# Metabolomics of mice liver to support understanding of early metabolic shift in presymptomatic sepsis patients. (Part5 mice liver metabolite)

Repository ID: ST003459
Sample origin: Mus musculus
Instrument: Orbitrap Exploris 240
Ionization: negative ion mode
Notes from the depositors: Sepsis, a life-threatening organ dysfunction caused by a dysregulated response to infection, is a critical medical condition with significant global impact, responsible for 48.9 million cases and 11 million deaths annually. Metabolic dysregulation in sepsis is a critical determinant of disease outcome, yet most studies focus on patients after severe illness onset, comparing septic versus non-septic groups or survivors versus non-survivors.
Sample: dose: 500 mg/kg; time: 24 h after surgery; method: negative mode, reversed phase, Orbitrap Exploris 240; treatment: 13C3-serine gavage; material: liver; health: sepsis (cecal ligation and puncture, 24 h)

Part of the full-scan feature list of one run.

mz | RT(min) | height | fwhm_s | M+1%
239.903 | 5.76 | 1.7e5 | 44 | -
371.266 | 5.76 | 1.2e5 | 3 | -
727.343 | 5.76 | 6.4e4 | 3 | -
917.413 | 5.76 | 6.0e4 | 3 | -
255.822 | 5.76 | 6.0e4 | 12 | -
219.863 | 5.76 | 5.6e4 | 12 | -
201.889 | 5.76 | 5.4e4 | 10 | -
273.109 | 5.77 | 1.9e5 | 3 | -
414.029 | 5.77 | 6.5e4 | 3 | -
358.198 | 5.78 | 2.8e5 | 3 | -
290.115 | 5.78 | 9.5e4 | 3 | -
471.294 | 5.78 | 9.0e4 | 3 | -
277.119 | 5.78 | 8.6e4 | 4 | -
593.310 | 5.78 | 5.9e4 | 3 | -
344.965 | 5.79 | 3.6e5 | 3 | -
526.102 | 5.79 | 3.4e5 | 3 | -
527.110 | 5.79 | 2.9e5 | 2 | -
317.020 | 5.79 | 2.9e5 | 3 | -
272.024 | 5.79 | 2.6e5 | 3 | -
281.099 | 5.79 | 2.5e5 | 3 | -
318.029 | 5.79 | 2.3e5 | 3 | -
421.209 | 5.79 | 2.1e5 | 3 | 17
288.067 | 5.79 | 1.9e5 | 3 | -
254.080 | 5.79 | 1.6e5 | 3 | -
286.091 | 5.79 | 1.4e5 | 3 | -
378.945 | 5.79 | 1.2e5 | 3 | -
244.100 | 5.79 | 1.1e5 | 3 | -
329.998 | 5.79 | 1.0e5 | 3 | -
301.026 | 5.79 | 1.0e5 | 3 | -
366.982 | 5.79 | 8.7e4 | 3 | -
146.082 | 5.79 | 8.3e4 | 3 | -
353.967 | 5.79 | 7.2e4 | 3 | -
385.008 | 5.79 | 6.6e4 | 4 | -
256.077 | 5.79 | 6.6e4 | 2 | -
402.979 | 5.79 | 6.4e4 | 3 | -
365.974 | 5.79 | 6.1e4 | 4 | -
355.965 | 5.79 | 6.1e4 | 3 | -
367.003 | 5.79 | 5.9e4 | 3 | -
403.068 | 5.79 | 5.8e4 | 3 | -
330.167 | 5.79 | 5.7e4 | 3 | -
219.101 | 5.79 | 5.7e4 | 2 | -
347.970 | 5.79 | 5.6e4 | 3 | -
358.071 | 5.79 | 5.3e4 | 4 | -
313.026 | 5.79 | 5.2e4 | 3 | -
351.970 | 5.79 | 5.1e4 | 3 | -
269.020 | 5.79 | 5.0e4 | 3 | -
543.108 | 5.80 | 2.1e5 | 3 | -
507.131 | 5.80 | 1.7e5 | 3 | -
304.996 | 5.80 | 1.1e5 | 3 | -
350.172 | 5.80 | 1.1e5 | 3 | -
417.953 | 5.80 | 1.1e5 | 3 | -
386.015 | 5.80 | 9.8e4 | 3 | -
380.942 | 5.80 | 8.9e4 | 3 | -
331.006 | 5.80 | 6.6e4 | 3 | -
335.018 | 5.80 | 6.2e4 | 3 | -
331.162 | 5.80 | 6.0e4 | 3 | -
407.924 | 5.80 | 5.6e4 | 3 | -
382.101 | 5.81 | 2.1e5 | 2 | -
380.183 | 5.81 | 1.7e5 | 3 | -
380.031 | 5.81 | 1.3e5 | 3 | -
370.002 | 5.81 | 1.1e5 | 3 | -
359.974 | 5.81 | 8.0e4 | 3 | -
377.183 | 5.81 | 5.2e4 | 3 | -
392.035 | 5.82 | 8.1e4 | 3 | -
348.159 | 5.82 | 6.1e4 | 3 | -
316.151 | 5.82 | 6.0e4 | 3 | -
382.006 | 5.82 | 6.0e4 | 3 | -
272.162 | 5.82 | 5.8e4 | 4 | -
374.981 | 5.82 | 5.5e4 | 2 | -
226.120 | 5.82 | 5.3e4 | 2 | -
371.977 | 5.82 | 5.0e4 | 3 | -
332.031 | 5.83 | 1.9e5 | 3 | -
286.177 | 5.83 | 1.8e5 | 3 | 15
322.003 | 5.83 | 1.3e5 | 2 | -
311.974 | 5.83 | 9.2e4 | 3 | -
456.294 | 5.83 | 5.2e4 | 3 | -
366.015 | 5.85 | 2.1e5 | 3 | -
227.104 | 5.85 | 2.1e5 | 3 | -
355.987 | 5.85 | 1.8e5 | 3 | -
345.958 | 5.85 | 1.5e5 | 2 | -
130.087 | 5.85 | 9.7e4 | 3 | -
657.358 | 5.85 | 6.7e4 | 3 | -
298.141 | 5.85 | 5.1e4 | 3 | -
371.230 | 5.86 | 3.3e5 | 3 | 20
327.986 | 5.86 | 3.0e5 | 3 | -
502.174 | 5.86 | 2.7e5 | 2 | -
300.041 | 5.86 | 1.7e5 | 3 | -
344.183 | 5.86 | 1.2e5 | 3 | -
549.235 | 5.86 | 1.0e5 | 3 | -
512.113 | 5.86 | 8.3e4 | 3 | -
318.149 | 5.86 | 7.8e4 | 3 | -
202.122 | 5.86 | 5.9e4 | 3 | -
414.034 | 5.86 | 5.6e4 | 3 | -
348.995 | 5.86 | 5.1e4 | 3 | -
301.049 | 5.87 | 2.4e5 | 3 | -
291.021 | 5.87 | 2.0e5 | 3 | -
326.998 | 5.87 | 1.8e5 | 3 | -
269.112 | 5.87 | 1.2e5 | 3 | -
290.013 | 5.87 | 1.1e5 | 3 | -
328.994 | 5.87 | 1.0e5 | 3 | -
446.980 | 5.87 | 8.0e4 | 3 | -
303.050 | 5.87 | 7.6e4 | 3 | -
317.094 | 5.87 | 7.0e4 | 3 | -
344.051 | 5.87 | 6.9e4 | 3 | -
421.221 | 5.87 | 5.8e4 | 3 | -
399.273 | 5.87 | 5.3e4 | 3 | -
670.802 | 5.87 | 5.1e4 | 4 | -
288.157 | 5.88 | 2.7e5 | 3 | -
324.133 | 5.88 | 1.9e5 | 2 | -
402.149 | 5.88 | 1.6e5 | 2 | -
486.179 | 5.88 | 1.3e5 | 3 | -
387.225 | 5.88 | 5.9e4 | 3 | -
345.128 | 5.89 | 3.5e5 | 3 | -
356.000 | 5.89 | 2.3e5 | 3 | 38
304.130 | 5.89 | 2.2e5 | 3 | -
463.278 | 5.89 | 1.8e5 | 3 | -
322.020 | 5.89 | 1.5e5 | 3 | -
331.060 | 5.89 | 1.2e5 | 3 | -
516.189 | 5.89 | 1.0e5 | 3 | -
321.031 | 5.89 | 9.4e4 | 3 | -
299.123 | 5.89 | 8.0e4 | 3 | -
333.060 | 5.89 | 6.8e4 | 3 | -
399.047 | 5.89 | 5.1e4 | 3 | -
587.246 | 5.90 | 1.6e5 | 3 | 50
331.178 | 5.90 | 8.5e4 | 3 | -
459.171 | 5.91 | 2.6e5 | 3 | 16
381.155 | 5.91 | 1.7e5 | 3 | -
279.084 | 5.91 | 1.3e5 | 3 | -
138.907 | 5.91 | 1.0e5 | 56 | -
408.174 | 5.91 | 9.4e4 | 3 | -
345.178 | 5.91 | 8.3e4 | 7 | -
318.109 | 5.91 | 5.7e4 | 3 | -
383.151 | 5.91 | 5.2e4 | 3 | -
125.873 | 5.92 | 3.7e5 | 5 | -
217.866 | 5.92 | 2.7e5 | 10 | -
127.870 | 5.92 | 2.2e5 | 11 | -
211.918 | 5.92 | 1.7e5 | 20 | -
207.837 | 5.92 | 1.2e5 | 5 | -
205.840 | 5.92 | 1.2e5 | 10 | -
459.221 | 5.92 | 1.0e5 | 3 | -
277.123 | 5.92 | 6.9e4 | 3 | -
497.237 | 5.94 | 1.4e5 | 3 | -
358.198 | 5.94 | 1.2e5 | 3 | -
167.928 | 5.94 | 1.0e5 | 21 | -
343.130 | 5.94 | 1.0e5 | 3 | -
354.021 | 5.95 | 2.7e5 | 3 | -
356.018 | 5.95 | 1.6e5 | 3 | -
366.046 | 5.95 | 1.3e5 | 3 | -
329.081 | 5.95 | 1.2e5 | 3 | -
297.143 | 5.95 | 8.2e4 | 2 | -
364.151 | 5.95 | 7.7e4 | 3 | -
93.035 | 5.95 | 6.2e4 | 3 | -
311.107 | 5.96 | 2.0e5 | 3 | -
459.319 | 5.96 | 1.5e5 | 3 | -
355.028 | 5.96 | 1.3e5 | 3 | -
558.238 | 5.96 | 1.1e5 | 3 | -
319.052 | 5.96 | 1.0e5 | 3 | -
357.025 | 5.96 | 8.6e4 | 3 | -
286.177 | 5.96 | 8.5e4 | 3 | -
343.149 | 5.96 | 6.6e4 | 3 | -
538.165 | 5.97 | 1.3e5 | 3 | -
678.278 | 5.97 | 9.9e4 | 3 | -
540.172 | 5.97 | 7.6e4 | 3 | -
422.194 | 5.97 | 6.9e4 | 3 | -
457.192 | 5.97 | 6.5e4 | 3 | -
359.183 | 5.97 | 5.9e4 | 3 | -
373.123 | 5.98 | 2.9e5 | 3 | -
241.119 | 5.98 | 2.6e5 | 3 | -
699.424 | 5.98 | 1.9e5 | 3 | 75
358.047 | 5.98 | 1.8e5 | 3 | -
281.112 | 5.98 | 1.3e5 | 3 | -
313.049 | 5.98 | 1.1e5 | 3 | -
348.018 | 5.98 | 1.0e5 | 3 | -
349.026 | 5.98 | 7.3e4 | 2 | -
865.383 | 5.98 | 7.3e4 | 3 | 32
383.995 | 5.98 | 6.0e4 | 3 | -
722.929 | 5.98 | 5.6e4 | 2 | -
332.146 | 5.98 | 5.4e4 | 5 | -
359.055 | 5.98 | 5.1e4 | 3 | -
330.204 | 5.99 | 2.6e5 | 3 | -
788.864 | 5.99 | 1.4e5 | 3 | 83
535.266 | 5.99 | 1.0e5 | 3 | 36
408.178 | 5.99 | 8.9e4 | 3 | -
187.061 | 5.99 | 7.9e4 | 3 | -
350.172 | 6.00 | 1.4e5 | 5 | 16
458.226 | 6.00 | 1.2e5 | 3 | -
460.224 | 6.00 | 6.1e4 | 3 | -
117.056 | 6.00 | 5.0e4 | 4 | -
130.087 | 6.01 | 2.1e5 | 3 | -
344.031 | 6.01 | 1.1e5 | 3 | -
267.096 | 6.01 | 1.1e5 | 3 | -
345.039 | 6.01 | 1.1e5 | 3 | -
471.208 | 6.01 | 6.8e4 | 3 | -
299.034 | 6.01 | 6.0e4 | 3 | -
359.107 | 6.02 | 2.3e5 | 3 | -
332.125 | 6.02 | 1.4e5 | 3 | -
336.170 | 6.02 | 1.1e5 | 3 | -
363.189 | 6.02 | 7.0e4 | 3 | -
210.077 | 6.02 | 6.4e4 | 3 | -
414.186 | 6.03 | 3.1e5 | 3 | 18
227.997 | 6.03 | 1.2e5 | 3 | -
582.191 | 6.03 | 6.4e4 | 3 | -
291.102 | 6.03 | 6.2e4 | 3 | -
373.173 | 6.05 | 1.0e5 | 4 | -
240.135 | 6.05 | 9.4e4 | 3 | -
361.155 | 6.05 | 8.5e4 | 4 | -
408.077 | 6.05 | 7.6e4 | 3 | -
308.138 | 6.05 | 6.5e4 | 3 | -
315.167 | 6.05 | 6.5e4 | 3 | -
330.167 | 6.05 | 5.2e4 | 3 | -
536.200 | 6.06 | 3.1e5 | 3 | -
734.385 | 6.06 | 1.8e5 | 3 | -
347.089 | 6.06 | 1.5e5 | 3 | -
319.098 | 6.06 | 1.5e5 | 3 | -
321.985 | 6.06 | 1.3e5 | 3 | -
407.144 | 6.06 | 1.3e5 | 3 | -
332.014 | 6.06 | 1.2e5 | 3 | -
438.073 | 6.06 | 1.0e5 | 3 | -
318.167 | 6.06 | 9.8e4 | 3 | -
199.109 | 6.06 | 7.5e4 | 3 | -
357.961 | 6.06 | 6.6e4 | 3 | -
579.830 | 6.06 | 6.4e4 | 3 | -
428.044 | 6.06 | 6.3e4 | 3 | -
448.137 | 6.06 | 6.2e4 | 5 | -
350.021 | 6.07 | 2.0e5 | 3 | -
365.097 | 6.07 | 1.6e5 | 3 | -
339.992 | 6.07 | 1.5e5 | 3 | -
375.969 | 6.07 | 8.0e4 | 3 | -
254.114 | 6.07 | 8.0e4 | 3 | -
340.999 | 6.07 | 7.1e4 | 3 | -
351.028 | 6.07 | 7.1e4 | 3 | -
422.191 | 6.07 | 7.0e4 | 3 | -
371.230 | 6.07 | 5.9e4 | 5 | -
348.160 | 6.07 | 5.5e4 | 3 | -
341.989 | 6.07 | 5.3e4 | 3 | -
715.419 | 6.08 | 3.0e5 | 3 | 77
392.108 | 6.08 | 1.4e5 | 3 | -
473.187 | 6.08 | 1.1e5 | 3 | -
467.263 | 6.08 | 1.0e5 | 3 | -
395.170 | 6.08 | 6.9e4 | 4 | -
316.188 | 6.09 | 1.7e5 | 3 | -
423.037 | 6.09 | 1.5e5 | 3 | -
671.370 | 6.09 | 1.1e5 | 3 | 80
334.144 | 6.09 | 1.0e5 | 3 | -
413.008 | 6.09 | 1.0e5 | 3 | -
380.183 | 6.09 | 9.4e4 | 2 | -
378.039 | 6.09 | 8.4e4 | 3 | -
171.012 | 6.09 | 8.2e4 | 7 | -
344.183 | 6.09 | 8.0e4 | 3 | -
865.983 | 6.09 | 7.9e4 | 3 | -
320.128 | 6.09 | 7.9e4 | 3 | -
430.180 | 6.09 | 7.1e4 | 3 | -
432.143 | 6.09 | 6.6e4 | 3 | -
346.102 | 6.09 | 6.3e4 | 3 | -
302.172 | 6.10 | 2.5e5 | 3 | -
318.149 | 6.10 | 1.6e5 | 3 | -
708.383 | 6.10 | 1.4e5 | 3 | 64
416.165 | 6.10 | 8.3e4 | 3 | -
366.167 | 6.10 | 7.3e4 | 4 | -
405.251 | 6.10 | 5.5e4 | 3 | -
364.049 | 6.11 | 3.6e5 | 6 | 15
354.021 | 6.11 | 1.9e5 | 3 | -
357.251 | 6.11 | 1.6e5 | 3 | -
387.189 | 6.11 | 1.1e5 | 3 | -
356.017 | 6.11 | 1.0e5 | 3 | -
444.196 | 6.11 | 1.0e5 | 3 | -
437.053 | 6.11 | 6.4e4 | 3 | -
320.162 | 6.12 | 1.8e5 | 3 | -
599.317 | 6.12 | 1.2e5 | 3 | -
366.016 | 6.12 | 1.1e5 | 3 | -
674.344 | 6.12 | 1.0e5 | 3 | -
385.993 | 6.12 | 8.6e4 | 3 | -
329.183 | 6.12 | 5.9e4 | 4 | -
590.209 | 6.12 | 5.4e4 | 3 | -
288.157 | 6.14 | 3.5e5 | 3 | 16
396.022 | 6.14 | 2.8e5 | 3 | -
375.121 | 6.14 | 2.3e5 | 3 | -
358.198 | 6.14 | 2.0e5 | 3 | -
636.342 | 6.14 | 1.9e5 | 2 | -
346.162 | 6.14 | 1.8e5 | 3 | -
508.191 | 6.14 | 1.3e5 | 3 | -
315.118 | 6.14 | 1.1e5 | 5 | -
336.157 | 6.14 | 8.8e4 | 3 | -
398.018 | 6.14 | 8.5e4 | 3 | -
201.124 | 6.14 | 8.1e4 | 5 | -
434.155 | 6.14 | 8.0e4 | 3 | -
408.178 | 6.14 | 7.9e4 | 5 | 24
462.186 | 6.14 | 6.7e4 | 3 | -
361.053 | 6.14 | 6.1e4 | 3 | 34
156.103 | 6.14 | 5.7e4 | 5 | -
472.278 | 6.15 | 3.1e5 | 3 | 24
274.120 | 6.15 | 2.0e5 | 3 | -
491.291 | 6.15 | 2.0e5 | 3 | -
260.104 | 6.15 | 1.7e5 | 3 | -
350.172 | 6.15 | 1.3e5 | 3 | -
286.177 | 6.15 | 1.2e5 | 3 | -
300.193 | 6.16 | 3.1e5 | 3 | -
348.005 | 6.16 | 2.8e5 | 3 | -
349.013 | 6.16 | 2.7e5 | 3 | -
385.257 | 6.16 | 2.4e5 | 3 | -
329.081 | 6.16 | 1.8e5 | 3 | -
378.167 | 6.16 | 1.4e5 | 2 | 22
343.148 | 6.16 | 1.4e5 | 3 | -
364.188 | 6.16 | 1.1e5 | 3 | -
355.028 | 6.16 | 1.1e5 | 5 | -
431.288 | 6.16 | 1.0e5 | 5 | -
297.143 | 6.16 | 1.0e5 | 3 | -
338.984 | 6.16 | 9.5e4 | 3 | -
271.070 | 6.16 | 9.2e4 | 3 | -
370.084 | 6.16 | 7.9e4 | 3 | -
530.356 | 6.16 | 7.5e4 | 3 | -
357.025 | 6.16 | 7.1e4 | 3 | -
464.165 | 6.16 | 6.5e4 | 2 | -
366.215 | 6.17 | 2.1e5 | 3 | -
145.051 | 6.17 | 1.7e5 | 3 | -
318.167 | 6.17 | 1.3e5 | 3 | -
319.052 | 6.17 | 1.2e5 | 5 | -
558.236 | 6.17 | 1.2e5 | 2 | -
552.783 | 6.17 | 9.6e4 | 3 | -
372.214 | 6.17 | 9.0e4 | 3 | -
324.134 | 6.17 | 8.4e4 | 3 | -
642.322 | 6.17 | 8.1e4 | 3 | -
548.208 | 6.17 | 7.8e4 | 5 | -
328.073 | 6.17 | 7.2e4 | 3 | -
365.131 | 6.17 | 5.5e4 | 5 | -
586.357 | 6.18 | 3.2e5 | 3 | 33
402.149 | 6.18 | 1.1e5 | 5 | -
181.051 | 6.18 | 5.9e4 | 3 | -
117.056 | 6.19 | 3.5e5 | 3 | -
370.002 | 6.19 | 3.5e5 | 3 | -
335.034 | 6.19 | 1.4e5 | 3 | -
359.974 | 6.19 | 1.4e5 | 3 | -
325.005 | 6.19 | 1.3e5 | 3 | -
142.051 | 6.19 | 1.2e5 | 3 | -
148.044 | 6.19 | 1.1e5 | 3 | -
279.951 | 6.19 | 9.0e4 | 3 | -
360.982 | 6.19 | 9.0e4 | 3 | -
858.898 | 6.19 | 8.6e4 | 3 | 98
303.096 | 6.19 | 8.5e4 | 3 | -
361.971 | 6.19 | 8.3e4 | 3 | -
315.927 | 6.19 | 7.5e4 | 3 | -
359.193 | 6.19 | 6.9e4 | 3 | -
337.034 | 6.19 | 6.7e4 | 3 | -
334.977 | 6.19 | 6.6e4 | 3 | -
761.431 | 6.19 | 6.0e4 | 3 | -
334.026 | 6.19 | 5.8e4 | 3 | -
364.036 | 6.20 | 3.4e5 | 3 | 28
379.112 | 6.20 | 3.2e5 | 3 | 17
354.007 | 6.20 | 2.2e5 | 3 | 34
544.224 | 6.20 | 1.2e5 | 3 | -
371.999 | 6.20 | 1.1e5 | 3 | -
389.984 | 6.20 | 1.0e5 | 3 | -
430.210 | 6.20 | 9.7e4 | 3 | -
466.208 | 6.20 | 8.2e4 | 3 | -
333.107 | 6.20 | 8.0e4 | 3 | -
189.077 | 6.20 | 7.8e4 | 2 | -
259.130 | 6.21 | 1.4e5 | 3 | -
740.411 | 6.21 | 1.3e5 | 3 | -
272.162 | 6.21 | 1.3e5 | 3 | -
360.178 | 6.21 | 9.3e4 | 3 | -
371.230 | 6.21 | 5.3e4 | 3 | -
389.223 | 6.21 | 5.2e4 | 5 | -
136.910 | 6.22 | 2.9e5 | 105 | -
388.173 | 6.22 | 2.0e5 | 3 | -
392.183 | 6.22 | 9.5e4 | 4 | -
193.877 | 6.22 | 9.5e4 | 9 | -
568.261 | 6.22 | 6.7e4 | 3 | -
607.815 | 6.22 | 5.9e4 | 3 | -
429.160 | 6.22 | 5.2e4 | 3 | -
827.500 | 6.23 | 1.2e5 | 2 | 46
501.218 | 6.23 | 9.3e4 | 3 | 28
358.117 | 6.23 | 8.3e4 | 3 | -
406.050 | 6.25 | 3.0e5 | 3 | -
400.134 | 6.25 | 2.9e5 | 3 | 17
322.118 | 6.25 | 2.6e5 | 3 | -
396.022 | 6.25 | 1.7e5 | 3 | -
330.167 | 6.25 | 1.5e5 | 5 | 19
791.959 | 6.25 | 1.4e5 | 3 | 76
402.150 | 6.25 | 1.3e5 | 3 | -
254.115 | 6.25 | 1.2e5 | 3 | -
757.437 | 6.25 | 1.1e5 | 3 | 77
436.134 | 6.25 | 1.0e5 | 3 | -
341.183 | 6.25 | 1.0e5 | 3 | -
288.157 | 6.25 | 1.0e5 | 3 | -
324.114 | 6.25 | 8.7e4 | 3 | -
324.133 | 6.25 | 8.3e4 | 3 | -
349.136 | 6.25 | 7.6e4 | 3 | -
385.993 | 6.25 | 6.9e4 | 3 | -
398.018 | 6.25 | 5.7e4 | 3 | -
658.305 | 6.25 | 5.6e4 | 3 | -
806.433 | 6.25 | 5.2e4 | 2 | -
444.196 | 6.26 | 2.9e5 | 3 | 20
322.141 | 6.26 | 2.8e5 | 3 | -
366.180 | 6.26 | 2.6e5 | 3 | -
375.121 | 6.26 | 1.2e5 | 3 | -
315.096 | 6.26 | 1.1e5 | 3 | -
376.209 | 6.26 | 9.1e4 | 3 | -
275.104 | 6.26 | 7.3e4 | 3 | -
316.151 | 6.26 | 7.3e4 | 5 | -
554.193 | 6.26 | 7.1e4 | 3 | -
